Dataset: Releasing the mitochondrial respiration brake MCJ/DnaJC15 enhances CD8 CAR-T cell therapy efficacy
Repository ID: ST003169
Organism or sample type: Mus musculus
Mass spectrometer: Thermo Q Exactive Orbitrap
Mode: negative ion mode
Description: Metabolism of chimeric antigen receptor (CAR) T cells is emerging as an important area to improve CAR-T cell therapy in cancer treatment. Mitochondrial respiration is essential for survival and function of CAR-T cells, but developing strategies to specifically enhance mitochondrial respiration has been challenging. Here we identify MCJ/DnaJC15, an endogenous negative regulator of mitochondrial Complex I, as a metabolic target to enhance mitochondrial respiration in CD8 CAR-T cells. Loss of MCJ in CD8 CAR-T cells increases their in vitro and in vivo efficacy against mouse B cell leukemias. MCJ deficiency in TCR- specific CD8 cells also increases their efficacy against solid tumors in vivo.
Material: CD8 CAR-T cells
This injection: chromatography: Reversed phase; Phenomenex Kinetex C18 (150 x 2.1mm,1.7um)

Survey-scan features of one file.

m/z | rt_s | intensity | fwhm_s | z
78.959 | 65 | 7.9e5 | 5 | -
96.970 | 66 | 5.6e6 | 1 | -
234.976 | 66 | 1.0e6 | 3 | -
145.963 | 67 | 1.4e6 | 4 | -
96.970 | 68 | 5.0e6 | 1 | -
96.970 | 70 | 4.8e6 | 2 | -
96.970 | 71 | 5.0e6 | 2 | -
234.976 | 71 | 9.2e5 | 3 | -
96.970 | 71 | 4.5e6 | 1 | -
96.970 | 72 | 4.4e6 | 2 | -
145.963 | 73 | 1.4e6 | 2 | -
234.976 | 73 | 8.8e5 | 3 | -
96.970 | 74 | 4.1e6 | 10 | -
145.963 | 75 | 1.4e6 | 2 | -
141.017 | 75 | 6.8e5 | 9 | -
145.963 | 77 | 1.5e6 | 4 | -
234.976 | 77 | 8.1e5 | 4 | -
164.072 | 77 | 1.4e6 | 3 | 1
141.017 | 78 | 6.4e5 | 2 | -
235.974 | 79 | 9.2e5 | 3 | -
141.017 | 79 | 6.7e5 | 1 | -
234.976 | 80 | 7.6e5 | 3 | -
235.974 | 82 | 9.0e5 | 14 | -
96.970 | 83 | 2.9e6 | 2 | -
141.017 | 83 | 6.6e5 | 4 | -
96.970 | 84 | 2.7e6 | 1 | -
141.017 | 85 | 7.0e5 | 5 | -
116.929 | 85 | 6.6e5 | 28 | -
96.970 | 89 | 2.3e6 | 4 | -
145.963 | 89 | 1.4e6 | 1 | -
116.929 | 90 | 7.0e5 | 4 | -
145.963 | 91 | 1.3e6 | 4 | -
234.976 | 91 | 6.6e5 | 3 | -
96.970 | 92 | 1.9e6 | 2 | -
145.963 | 94 | 1.5e6 | 3 | -
141.017 | 94 | 7.4e5 | 2 | -
116.929 | 94 | 6.9e5 | 11 | -
235.974 | 95 | 7.3e5 | 2 | -
145.963 | 97 | 1.4e6 | 4 | -
96.970 | 99 | 1.2e6 | 1 | -
96.970 | 100 | 1.1e6 | 3 | -
96.970 | 102 | 8.2e5 | 2 | -
145.963 | 103 | 1.4e6 | 2 | 1
234.976 | 104 | 6.4e5 | 9 | -
289.102 | 104 | 4.3e6 | 1 | 1
307.112 | 104 | 2.2e6 | 1 | 1
333.092 | 104 | 1.2e6 | 1 | 1
235.974 | 104 | 7.3e5 | 9 | -
273.098 | 105 | 8.5e5 | 1 | 1
186.114 | 105 | 3.1e6 | 1 | 1
257.103 | 105 | 1.0e6 | 1 | 1
203.083 | 105 | 1.9e6 | 1 | 1
185.028 | 105 | 1.8e6 | 1 | 1
259.119 | 105 | 8.0e5 | 2 | 1
207.012 | 106 | 6.6e5 | 2 | 1
212.979 | 106 | 6.9e6 | 1 | 1
168.989 | 107 | 1.3e7 | 2 | 1
353.049 | 107 | 3.9e6 | 2 | 1
192.049 | 107 | 3.4e6 | 1 | 1
189.113 | 107 | 1.1e6 | 2 | 1
213.015 | 107 | 9.9e5 | 2 | 1
227.093 | 107 | 7.1e5 | 2 | 1
333.092 | 107 | 4.9e6 | 2 | 1
183.005 | 107 | 1.9e6 | 2 | 1
289.102 | 107 | 9.9e5 | 2 | 1
261.134 | 107 | 1.4e6 | 2 | 1
241.145 | 107 | 1.1e6 | 2 | 1
273.134 | 107 | 1.1e6 | 2 | 1
157.087 | 107 | 7.7e5 | 3 | 1
201.113 | 107 | 1.1e6 | 2 | 1
297.171 | 107 | 7.9e5 | 2 | 1
159.103 | 107 | 6.5e5 | 3 | 1
221.082 | 108 | 5.7e6 | 2 | 1
171.103 | 108 | 4.3e6 | 5 | 1
241.072 | 108 | 1.2e6 | 2 | 2
248.080 | 108 | 7.7e6 | 2 | 2
281.143 | 108 | 1.7e6 | 2 | 1
243.124 | 108 | 1.3e6 | 5 | 1
497.168 | 108 | 1.0e6 | 2 | 1
251.096 | 108 | 3.8e6 | 2 | 1
255.088 | 108 | 9.7e5 | 2 | 2
249.078 | 108 | 7.1e5 | 2 | 2
211.098 | 109 | 2.6e6 | 2 | 1
173.118 | 109 | 3.5e6 | 3 | 1
498.290 | 109 | 2.0e6 | 2 | 1
215.129 | 109 | 1.3e6 | 2 | 1
257.139 | 109 | 1.0e6 | 4 | 1
227.129 | 109 | 9.8e5 | 5 | 1
417.213 | 109 | 6.6e5 | 2 | 1
448.307 | 110 | 1.3e6 | 2 | 1
185.082 | 110 | 1.3e6 | 3 | 1
289.129 | 110 | 9.5e5 | 3 | -
245.139 | 110 | 8.4e5 | 3 | 1
127.001 | 110 | 8.2e5 | 16 | -
331.140 | 110 | 7.7e5 | 4 | 1
87.009 | 111 | 7.2e5 | 4 | -
317.124 | 111 | 6.9e5 | 3 | 1
239.078 | 111 | 1.0e7 | 7 | 1
285.083 | 111 | 4.9e6 | 6 | 1
299.099 | 111 | 3.3e6 | 8 | 1
116.929 | 111 | 2.1e6 | 6 | -
187.134 | 111 | 1.6e6 | 3 | 1
257.103 | 111 | 1.4e6 | 3 | -
275.054 | 111 | 1.3e6 | 4 | 1
185.118 | 111 | 1.3e6 | 4 | 1
305.124 | 111 | 8.4e5 | 3 | 1
319.140 | 111 | 7.4e5 | 4 | 1
221.121 | 111 | 3.7e6 | 2 | -
241.108 | 111 | 1.8e6 | 3 | 1
240.077 | 111 | 1.0e6 | 7 | 1
229.145 | 111 | 8.4e5 | 6 | 1
112.986 | 111 | 7.3e5 | 18 | -
431.229 | 112 | 2.3e6 | 2 | 1
259.155 | 112 | 7.8e5 | 3 | 1
115.076 | 112 | 1.6e6 | 3 | 1
121.030 | 112 | 6.8e5 | 4 | -
146.025 | 112 | 3.9e6 | 2 | 1
333.156 | 112 | 9.6e5 | 4 | 1
315.181 | 113 | 1.0e6 | 2 | -
277.184 | 113 | 3.5e6 | 3 | 1
317.161 | 113 | 1.6e6 | 4 | 1
155.071 | 113 | 7.9e5 | 6 | -
215.092 | 113 | 7.7e5 | 3 | 1
307.159 | 113 | 6.7e5 | 3 | -
265.148 | 113 | 5.9e7 | 2 | 1
297.153 | 113 | 9.3e6 | 3 | 1
165.041 | 113 | 8.7e5 | 4 | -
505.233 | 113 | 6.5e5 | 2 | -
333.135 | 113 | 6.5e5 | 2 | -
116.929 | 114 | 1.5e6 | 2 | -
305.161 | 114 | 1.2e6 | 6 | -
271.155 | 114 | 8.2e5 | 2 | 1
311.169 | 115 | 2.2e7 | 3 | 1
291.200 | 115 | 2.3e6 | 3 | 1
279.164 | 115 | 8.7e5 | 3 | 1
242.176 | 115 | 3.7e6 | 2 | 1
309.174 | 115 | 1.5e6 | 3 | 1
141.017 | 115 | 1.3e6 | 21 | -
182.989 | 115 | 6.7e5 | 4 | -
347.171 | 115 | 6.5e5 | 7 | 1
353.200 | 116 | 9.6e5 | 3 | 1
487.255 | 116 | 9.6e5 | 2 | 1
305.216 | 116 | 7.5e5 | 3 | 1
325.184 | 116 | 2.5e7 | 3 | 1
293.179 | 116 | 6.2e6 | 3 | 1
241.145 | 116 | 7.9e5 | 5 | -
221.121 | 117 | 8.1e6 | 5 | -
253.145 | 117 | 1.0e6 | 2 | 1
207.106 | 117 | 1.8e6 | 13 | 1
339.200 | 117 | 9.4e6 | 3 | 1
221.121 | 118 | 8.9e6 | 4 | 1
138.020 | 118 | 1.2e6 | 3 | -
243.160 | 118 | 1.1e6 | 2 | 1
307.195 | 118 | 1.0e6 | 3 | 1
337.206 | 118 | 8.2e5 | 3 | 1
150.002 | 118 | 1.2e6 | 3 | -
417.212 | 119 | 6.7e5 | 8 | -
321.211 | 119 | 8.5e5 | 3 | -
309.171 | 119 | 1.2e6 | 3 | 1
697.357 | 120 | 7.3e5 | 3 | 1
213.150 | 120 | 6.5e6 | 2 | 1
215.165 | 120 | 1.3e6 | 4 | 1
601.323 | 120 | 6.3e5 | 4 | 1
199.134 | 121 | 8.2e5 | 5 | 1
657.349 | 121 | 7.2e5 | 3 | 1
251.060 | 121 | 6.9e5 | 13 | -
652.383 | 121 | 9.5e5 | 12 | -
638.368 | 121 | 8.6e5 | 12 | -
293.176 | 121 | 1.0e7 | 3 | 1
387.239 | 121 | 1.8e6 | 3 | 1
152.035 | 121 | 9.3e5 | 4 | -
236.105 | 121 | 6.6e5 | 3 | -
225.113 | 122 | 1.7e6 | 4 | 1
284.268 | 122 | 1.1e6 | 14 | -
283.264 | 122 | 5.6e6 | 14 | -
209.118 | 124 | 9.7e5 | 4 | 1
229.181 | 124 | 6.6e5 | 5 | 1
227.165 | 125 | 1.1e6 | 4 | 1
153.092 | 125 | 9.6e5 | 4 | 1
834.529 | 125 | 6.1e6 | 11 | 1
810.529 | 125 | 2.2e6 | 12 | 1
786.529 | 125 | 2.0e6 | 11 | 1
365.164 | 125 | 1.6e6 | 21 | -
446.170 | 125 | 6.7e5 | 19 | -
143.108 | 125 | 1.2e6 | 4 | 1
240.059 | 125 | 2.7e6 | 5 | -
465.305 | 125 | 1.9e6 | 2 | 1
145.963 | 126 | 1.8e6 | 41 | -
239.060 | 127 | 1.9e7 | 5 | 1
223.028 | 127 | 6.4e6 | 5 | -
224.028 | 127 | 9.7e5 | 5 | -
305.176 | 127 | 7.0e6 | 4 | 1
229.145 | 127 | 5.9e6 | 3 | 1
277.145 | 127 | 3.8e6 | 4 | 1
99.009 | 127 | 1.4e6 | 2 | -
297.171 | 127 | 1.1e6 | 3 | 1
885.550 | 127 | 8.9e5 | 10 | 1
467.287 | 127 | 1.8e6 | 24 | -
116.929 | 127 | 1.8e6 | 13 | -
285.207 | 127 | 9.4e5 | 3 | 1
366.222 | 128 | 1.2e6 | 6 | -
71.014 | 128 | 9.8e5 | 14 | -
420.250 | 129 | 4.5e6 | 2 | 1
374.245 | 129 | 3.2e6 | 2 | 1
325.079 | 129 | 3.0e6 | 5 | 1
434.266 | 129 | 2.7e6 | 2 | 1
243.197 | 129 | 9.6e5 | 4 | 1
116.929 | 129 | 2.1e6 | 2 | -
157.123 | 129 | 6.4e5 | 2 | -
116.929 | 130 | 2.3e6 | 1 | -
71.014 | 130 | 1.2e6 | 2 | -
211.134 | 130 | 8.5e5 | 3 | 1
207.139 | 131 | 7.0e5 | 3 | -
157.123 | 131 | 1.2e7 | 3 | 1
463.328 | 131 | 6.4e5 | 3 | -
126.965 | 131 | 6.3e5 | 95 | -
487.419 | 131 | 1.8e6 | 3 | 1
255.197 | 132 | 2.8e6 | 3 | 1
352.202 | 132 | 7.8e5 | 14 | -
249.150 | 132 | 6.6e5 | 4 | 1
366.221 | 133 | 1.8e6 | 5 | -
375.294 | 133 | 5.5e7 | 17 | 1
351.203 | 133 | 1.7e7 | 13 | 1
428.874 | 133 | 9.2e5 | 2 | 1
306.197 | 133 | 7.8e5 | 14 | -
411.170 | 133 | 1.8e6 | 12 | 1
71.014 | 133 | 1.4e6 | 3 | -
225.150 | 133 | 1.2e6 | 3 | 1
453.271 | 133 | 1.2e6 | 21 | 1
306.201 | 133 | 1.1e6 | 19 | -
519.391 | 134 | 4.8e6 | 11 | 1
353.200 | 134 | 1.1e6 | 13 | -
269.212 | 134 | 9.5e5 | 3 | 1
91.022 | 134 | 9.3e5 | 2 | -
403.325 | 134 | 8.2e5 | 12 | -
297.047 | 134 | 6.7e5 | 3 | -
315.254 | 134 | 2.4e7 | 3 | 1
313.079 | 134 | 5.3e6 | 3 | 1
377.299 | 134 | 1.2e6 | 14 | -
257.176 | 134 | 5.2e7 | 3 | 1
449.295 | 134 | 1.0e6 | 11 | 1
127.040 | 134 | 7.3e5 | 3 | -
389.309 | 135 | 9.8e7 | 51 | -
365.218 | 135 | 1.4e7 | 21 | -
305.197 | 135 | 1.1e7 | 19 | -
587.471 | 135 | 7.6e6 | 3 | 1
351.231 | 135 | 3.3e6 | 3 | -
391.306 | 135 | 3.2e6 | 47 | -
563.381 | 135 | 2.6e6 | 3 | 1
134.895 | 135 | 2.4e6 | 11 | -
377.290 | 135 | 1.7e6 | 15 | 1
71.014 | 135 | 1.4e6 | 2 | -
378.250 | 135 | 1.4e6 | 3 | 1
353.228 | 135 | 1.1e6 | 3 | 1
443.242 | 135 | 1.0e6 | 42 | 1
314.078 | 135 | 1.0e6 | 4 | -
367.215 | 135 | 9.1e5 | 18 | -
419.152 | 135 | 9.0e5 | 22 | -
470.261 | 135 | 8.5e5 | 14 | -
307.194 | 135 | 8.3e5 | 16 | 1
171.139 | 135 | 1.4e6 | 3 | -
403.289 | 135 | 6.9e5 | 22 | -
116.929 | 135 | 1.1e7 | 2 | -
202.079 | 136 | 2.4e6 | 119 | -
117.929 | 136 | 1.3e6 | 2 | -
83.050 | 136 | 8.6e5 | 1 | -
171.139 | 136 | 3.0e6 | 1 | -
390.312 | 137 | 2.3e7 | 47 | 1
366.222 | 137 | 1.9e6 | 12 | -
501.435 | 137 | 9.7e5 | 3 | 1
116.929 | 137 | 1.8e7 | 2 | -
117.929 | 137 | 2.2e6 | 2 | -
71.014 | 137 | 1.9e6 | 2 | 1
399.097 | 137 | 1.5e6 | 6 | 1
327.254 | 138 | 1.3e6 | 3 | -
389.326 | 138 | 6.7e5 | 35 | -
71.014 | 138 | 2.1e6 | 1 | -
271.228 | 139 | 2.2e6 | 4 | 1
343.171 | 139 | 2.0e6 | 16 | -
425.185 | 139 | 1.9e6 | 22 | -
313.239 | 139 | 1.3e6 | 3 | 1
429.250 | 139 | 8.5e5 | 2 | 1
329.288 | 139 | 7.0e5 | 39 | -
269.212 | 140 | 1.5e6 | 4 | 1
165.041 | 140 | 1.0e6 | 3 | -
342.178 | 141 | 6.4e5 | 14 | -
114.934 | 141 | 1.4e6 | 6 | -
185.155 | 142 | 7.6e5 | 2 | 1
165.041 | 142 | 1.9e6 | 3 | -
297.244 | 142 | 1.5e6 | 3 | 1
158.939 | 142 | 1.1e6 | 6 | -
71.014 | 143 | 2.2e6 | 1 | -
265.148 | 143 | 1.2e6 | 67 | -
257.176 | 143 | 1.1e6 | 3 | 1
251.096 | 143 | 6.5e5 | 78 | -
341.174 | 144 | 4.9e6 | 18 | -
114.934 | 144 | 1.6e6 | 4 | -
355.089 | 144 | 8.3e5 | 3 | -
71.014 | 144 | 2.1e6 | 44 | -
325.184 | 144 | 1.8e6 | 77 | -
297.153 | 144 | 8.7e5 | 77 | -
277.184 | 145 | 6.8e5 | 68 | -
116.929 | 145 | 3.1e7 | 7 | 1
158.939 | 145 | 1.3e6 | 2 | -
114.934 | 147 | 1.5e6 | 3 | -
118.927 | 147 | 8.9e5 | 1 | -
366.222 | 148 | 9.3e5 | 7 | -
199.170 | 148 | 7.7e5 | 1 | -
114.934 | 148 | 1.9e6 | 5 | -
158.939 | 148 | 1.4e6 | 3 | -
118.927 | 148 | 9.9e5 | 3 | -
116.929 | 149 | 3.2e7 | 5 | -
199.170 | 149 | 2.9e6 | 1 | 1
529.466 | 149 | 2.0e6 | 2 | 1
145.963 | 149 | 1.7e6 | 6 | 1
199.170 | 150 | 2.7e6 | 1 | -
117.929 | 150 | 4.1e6 | 13 | -
299.259 | 150 | 7.5e5 | 4 | 1
297.244 | 151 | 8.3e5 | 4 | 1
158.939 | 152 | 1.6e6 | 5 | -
116.929 | 153 | 3.6e7 | 3 | -
118.927 | 154 | 1.0e6 | 4 | -
158.939 | 154 | 1.6e6 | 2 | -
145.963 | 155 | 1.8e6 | 4 | -
117.929 | 156 | 4.3e6 | 8 | -
116.929 | 156 | 3.6e7 | 5 | -
213.186 | 156 | 7.5e5 | 3 | 1
134.895 | 157 | 2.4e6 | 6 | -
114.934 | 157 | 2.0e6 | 9 | -
118.927 | 157 | 1.1e6 | 4 | -
158.939 | 157 | 2.0e6 | 6 | -
145.963 | 157 | 1.8e6 | 9 | -
65.015 | 157 | 7.4e5 | 2 | -
536.381 | 159 | 1.2e6 | 82 | 1
339.200 | 159 | 9.6e5 | 77 | -
473.385 | 159 | 6.6e5 | 49 | -
116.929 | 160 | 3.0e7 | 1 | -
533.406 | 160 | 5.0e6 | 57 | 1
117.929 | 160 | 4.1e6 | 4 | -
311.169 | 160 | 2.1e6 | 78 | -
116.929 | 161 | 3.6e7 | 2 | -
118.927 | 161 | 1.0e6 | 1 | -
112.986 | 161 | 6.9e5 | 11 | -
134.895 | 163 | 2.2e6 | 3 | -
118.927 | 163 | 1.1e6 | 3 | -
227.202 | 164 | 8.4e5 | 2 | -
158.939 | 164 | 1.9e6 | 2 | -
227.202 | 166 | 6.0e6 | 3 | 1
557.497 | 166 | 3.0e6 | 3 | 1
158.939 | 166 | 2.0e6 | 2 | -
116.929 | 166 | 3.4e7 | 5 | -
145.963 | 166 | 1.8e6 | 5 | -
248.080 | 166 | 8.6e5 | 89 | -
136.892 | 167 | 8.2e5 | 5 | -
116.929 | 167 | 4.0e7 | 3 | -
117.929 | 169 | 4.4e6 | 6 | -
253.217 | 169 | 2.1e6 | 4 | 1
118.927 | 169 | 1.2e6 | 5 | -
583.513 | 169 | 7.6e5 | 4 | 1
116.929 | 170 | 3.5e7 | 1 | 1
116.929 | 171 | 4.1e7 | 3 | 1
117.929 | 171 | 4.8e6 | 2 | -
145.963 | 171 | 1.7e6 | 2 | -
114.934 | 172 | 1.9e6 | 2 | -
389.292 | 172 | 6.9e5 | 39 | 1
112.986 | 172 | 6.6e5 | 7 | -
241.217 | 172 | 1.0e6 | 2 | -
116.929 | 173 | 4.1e7 | 4 | -
117.929 | 173 | 4.5e6 | 4 | -
134.895 | 173 | 2.8e6 | 1 | -
114.934 | 174 | 2.1e6 | 1 | -
114.934 | 175 | 2.1e6 | 1 | -
145.963 | 175 | 1.7e6 | 4 | -
117.929 | 175 | 4.9e6 | 4 | -
241.217 | 176 | 2.1e6 | 2 | -
116.929 | 177 | 3.9e7 | 1 | -
114.934 | 177 | 2.2e6 | 3 | -
145.963 | 177 | 1.7e6 | 2 | -
571.513 | 177 | 9.8e5 | 4 | 1
116.929 | 177 | 4.1e7 | 1 | 1
241.217 | 177 | 2.2e6 | 2 | 1
116.929 | 179 | 3.9e7 | 2 | -
117.929 | 179 | 4.9e6 | 1 | -
117.929 | 180 | 5.1e6 | 1 | -
114.934 | 181 | 2.3e6 | 4 | -
116.929 | 181 | 4.5e7 | 3 | 1
117.929 | 181 | 5.1e6 | 2 | -
136.892 | 182 | 1.2e6 | 3 | -
134.895 | 183 | 3.6e6 | 11 | -
117.929 | 184 | 5.0e6 | 2 | -
114.934 | 184 | 2.2e6 | 2 | -
221.121 | 185 | 8.4e5 | 14 | -
116.929 | 185 | 3.7e7 | 2 | -
136.892 | 186 | 1.2e6 | 5 | -
117.929 | 187 | 5.1e6 | 3 | -
114.934 | 187 | 2.4e6 | 4 | -
145.963 | 187 | 1.8e6 | 7 | -
116.929 | 188 | 4.0e7 | 1 | -
136.892 | 188 | 9.9e5 | 1 | -
118.927 | 189 | 1.5e6 | 26 | -
